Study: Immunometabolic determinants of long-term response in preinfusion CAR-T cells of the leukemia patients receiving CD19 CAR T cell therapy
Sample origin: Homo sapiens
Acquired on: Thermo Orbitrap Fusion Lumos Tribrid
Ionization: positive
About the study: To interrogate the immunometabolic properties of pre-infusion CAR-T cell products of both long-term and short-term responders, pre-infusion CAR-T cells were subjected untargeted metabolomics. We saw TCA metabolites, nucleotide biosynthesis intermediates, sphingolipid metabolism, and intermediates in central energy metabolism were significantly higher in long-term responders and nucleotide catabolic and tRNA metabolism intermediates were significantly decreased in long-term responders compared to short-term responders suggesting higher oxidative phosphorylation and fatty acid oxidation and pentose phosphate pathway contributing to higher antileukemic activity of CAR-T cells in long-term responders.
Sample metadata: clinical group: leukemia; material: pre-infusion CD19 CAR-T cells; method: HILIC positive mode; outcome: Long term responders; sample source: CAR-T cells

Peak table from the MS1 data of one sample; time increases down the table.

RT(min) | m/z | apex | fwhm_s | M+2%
0.91 | 300.181 | 1.2e5 | 4 | -
0.91 | 265.144 | 1.1e5 | 4 | -
0.92 | 394.353 | 7.9e5 | 3 | -
0.92 | 377.326 | 6.4e5 | 2 | -
0.92 | 528.275 | 5.6e5 | 3 | -
0.92 | 335.295 | 5.3e5 | 5 | -
0.92 | 291.253 | 3.1e5 | 2 | -
0.92 | 363.311 | 3.0e5 | 4 | -
0.92 | 380.336 | 2.8e5 | 6 | -
0.92 | 192.138 | 2.4e5 | 5 | -
0.92 | 319.284 | 2.4e5 | 2 | -
0.92 | 518.493 | 2.4e5 | 3 | -
0.92 | 305.269 | 2.1e5 | 2 | -
0.92 | 308.280 | 2.0e5 | 3 | -
0.92 | 207.102 | 1.3e5 | 3 | -
0.92 | 128.071 | 1.1e5 | 2 | -
0.93 | 552.483 | 3.8e5 | 3 | -
0.93 | 366.322 | 3.3e5 | 3 | -
0.93 | 376.342 | 2.9e5 | 4 | -
0.93 | 349.295 | 2.6e5 | 4 | -
0.93 | 400.306 | 2.1e5 | 4 | -
0.93 | 452.395 | 2.0e5 | 5 | -
0.93 | 269.139 | 1.3e5 | 5 | -
0.93 | 173.128 | 8.8e4 | 3 | -
0.94 | 438.379 | 9.2e5 | 4 | -
0.94 | 257.057 | 6.3e5 | 4 | -
0.94 | 274.084 | 4.0e5 | 5 | -
0.94 | 242.212 | 3.7e5 | 3 | -
0.94 | 335.280 | 3.6e5 | 3 | -
0.94 | 324.290 | 2.5e5 | 3 | -
0.94 | 722.432 | 1.8e5 | 3 | -
0.94 | 501.306 | 1.6e5 | 3 | -
0.94 | 468.332 | 1.5e5 | 3 | -
0.94 | 147.117 | 9.9e4 | 5 | -
0.95 | 359.316 | 7.9e5 | 4 | -
0.95 | 500.244 | 6.0e5 | 6 | -
0.95 | 424.363 | 5.2e5 | 3 | -
0.95 | 628.184 | 5.2e5 | 3 | -
0.95 | 417.336 | 4.3e5 | 4 | -
0.95 | 383.316 | 4.1e5 | 3 | -
0.95 | 536.343 | 3.9e5 | 5 | -
0.95 | 372.311 | 3.8e5 | 2 | -
0.95 | 348.311 | 3.7e5 | 3 | -
0.95 | 481.249 | 3.7e5 | 5 | -
0.95 | 326.305 | 2.8e5 | 5 | -
0.95 | 191.179 | 2.7e5 | 4 | -
0.95 | 421.352 | 2.3e5 | 3 | -
0.95 | 524.452 | 2.2e5 | 3 | -
0.95 | 611.157 | 1.7e5 | 3 | -
0.95 | 177.113 | 1.7e5 | 6 | -
0.95 | 393.321 | 1.6e5 | 2 | -
0.96 | 110.071 | 1.0e6 | 3 | -
0.96 | 410.348 | 7.3e5 | 3 | -
0.96 | 253.253 | 7.0e5 | 3 | -
0.96 | 319.300 | 5.5e5 | 3 | -
0.96 | 202.108 | 5.4e5 | 5 | -
0.96 | 376.306 | 4.7e5 | 3 | -
0.96 | 502.374 | 4.4e5 | 3 | -
0.96 | 126.103 | 4.2e5 | 6 | -
0.96 | 596.509 | 3.9e5 | 3 | -
0.96 | 296.258 | 3.8e5 | 3 | -
0.96 | 136.087 | 3.5e5 | 5 | -
0.96 | 283.167 | 3.5e5 | 3 | -
0.96 | 263.237 | 3.3e5 | 4 | -
0.96 | 444.332 | 2.6e5 | 3 | -
0.96 | 135.117 | 2.5e5 | 8 | -
0.96 | 217.120 | 2.3e5 | 4 | -
0.96 | 178.109 | 2.0e5 | 3 | -
0.96 | 159.080 | 1.9e5 | 4 | -
0.96 | 496.421 | 1.8e5 | 4 | -
0.96 | 176.093 | 1.8e5 | 3 | -
0.96 | 214.111 | 1.6e5 | 3 | -
0.96 | 149.133 | 1.6e5 | 6 | -
0.96 | 365.320 | 1.4e5 | 4 | -
0.96 | 225.196 | 8.3e5 | 5 | -
0.96 | 420.332 | 8.3e5 | 2 | -
0.96 | 396.332 | 7.3e5 | 3 | -
0.96 | 522.327 | 7.0e5 | 3 | -
0.96 | 395.277 | 6.5e5 | 5 | -
0.96 | 353.269 | 4.3e5 | 4 | -
0.96 | 161.082 | 4.1e5 | 5 | -
0.96 | 300.290 | 2.8e5 | 3 | -
0.96 | 399.326 | 2.7e5 | 6 | -
0.96 | 161.096 | 2.2e5 | 6 | -
0.96 | 245.227 | 1.8e5 | 3 | -
0.96 | 195.102 | 1.5e5 | 9 | -
0.96 | 221.117 | 1.2e5 | 8 | -
0.97 | 468.389 | 6.2e5 | 3 | -
0.97 | 382.316 | 5.1e5 | 3 | -
0.97 | 362.290 | 4.7e5 | 3 | -
0.97 | 345.263 | 4.3e5 | 3 | -
0.97 | 136.112 | 3.3e5 | 3 | -
0.97 | 274.165 | 3.3e5 | 6 | -
0.97 | 320.207 | 2.7e5 | 9 | -
0.97 | 398.342 | 2.7e5 | 7 | -
0.97 | 99.044 | 2.6e5 | 13 | -
0.97 | 132.081 | 2.5e5 | 3 | -
0.97 | 244.155 | 2.3e5 | 4 | -
0.97 | 83.049 | 2.2e5 | 10 | -
0.97 | 408.223 | 2.1e5 | 4 | -
